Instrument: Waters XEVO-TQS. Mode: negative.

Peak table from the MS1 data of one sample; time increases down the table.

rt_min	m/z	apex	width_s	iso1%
5.71	195.132	1.6e6	42	-
5.71	498.887	1.5e6	55	-
5.71	93.080	1.4e6	53	-
5.71	215.170	1.4e6	21	-
5.71	269.202	1.3e6	16	-
5.71	201.278	1.2e6	63	-
5.71	451.326	1.2e6	58	-
5.71	256.334	1.0e6	26	-
5.75	499.015	1.5e6	21	-
5.75	498.375	1.4e6	24	-
5.75	256.462	1.4e6	47	-
5.75	114.400	1.3e6	53	-
5.75	158.768	1.1e6	29	-
5.75	284.246	9.3e5	29	-
5.75	201.342	8.0e5	16	-
5.80	116.576	1.5e6	55	-
5.80	195.068	1.1e6	29	-
5.80	128.037	1.1e6	58	-
5.80	197.244	6.8e5	29	-
5.84	498.951	1.6e6	26	-
5.84	123.811	1.5e6	61	-
5.84	195.196	1.5e6	24	-
5.84	451.390	1.1e6	47	-
5.84	135.911	1.1e6	37	-
5.84	267.089	1.0e6	32	-
5.84	256.078	7.1e5	11	-
5.89	341.029	1.4e6	116	-
5.89	266.961	1.3e6	37	-
5.89	135.719	1.2e6	29	-
5.89	325.025	9.7e5	26	-
5.93	118.625	1.4e6	40	-
5.93	196.732	1.2e6	24	-
5.93	255.758	7.6e5	34	-
5.97	451.134	1.5e6	42	-
5.97	136.616	1.3e6	50	-
5.97	147.244	1.2e6	26	-
5.97	135.015	1.2e6	34	-
5.97	265.105	1.2e6	16	-
6.02	119.073	1.6e6	74	-
6.02	264.785	1.6e6	13	-
6.02	264.721	1.5e6	37	-
6.02	200.829	1.3e6	45	-
6.02	89.238	1.3e6	45	-
6.02	277.204	1.1e6	21	-
6.02	197.116	1.0e6	29	-
6.06	266.641	1.5e6	32	-
6.06	187.065	1.4e6	21	-
6.06	118.817	1.4e6	63	-
6.06	127.973	1.1e6	34	-
6.06	89.110	1.1e6	16	-
6.06	226.822	9.6e5	26	-
6.11	200.765	1.6e6	40	-
6.11	120.546	1.4e6	21	-
6.11	125.604	1.2e6	29	-
6.11	268.946	8.2e5	26	-
6.11	124.131	7.7e5	11	-
6.15	479.107	1.5e6	21	-
6.15	134.631	1.3e6	37	-
6.15	136.104	1.2e6	24	-
6.15	266.769	1.1e6	50	-
6.15	268.690	8.9e5	29	-
6.15	214.850	8.3e5	21	-
6.19	232.839	1.5e6	42	-
6.19	146.859	1.4e6	53	-
6.19	266.833	1.4e6	34	-
6.19	264.913	1.3e6	29	-
6.19	450.814	1.1e6	37	-
6.19	253.005	1.0e6	32	-
6.19	241.226	9.4e5	24	-
6.19	88.918	9.2e5	13	-
6.24	89.174	1.6e6	42	-
6.24	264.849	1.6e6	21	-
6.24	216.514	1.5e6	129	-
6.24	498.503	1.3e6	55	-
6.24	197.180	1.3e6	42	-
6.24	208.960	1.2e6	16	-
6.24	147.179	1.2e6	29	-
6.24	116.512	1.2e6	16	-
6.24	134.503	1.1e6	16	-
6.24	341.093	1.0e6	18	-
6.24	166.002	9.1e5	11	-
6.24	236.873	8.9e5	29	-
6.28	134.951	1.3e6	87	-
6.28	269.010	1.0e6	26	-
6.28	88.726	9.1e5	13	-
6.32	256.270	1.1e6	37	-
6.32	125.860	9.1e5	40	-
6.32	156.719	9.1e5	45	-
6.32	340.965	8.6e5	21	-
6.37	194.812	1.5e6	55	-
6.37	201.278	1.4e6	21	-
6.37	173.300	1.3e6	42	-
6.37	155.118	1.2e6	92	-
6.37	249.164	9.3e5	18	-
6.41	157.167	1.6e6	24	-
6.41	200.894	1.6e6	42	-
6.41	451.262	1.5e6	37	-
6.41	127.909	1.2e6	21	-
6.41	155.054	9.7e5	18	-
6.41	93.272	7.6e5	16	-
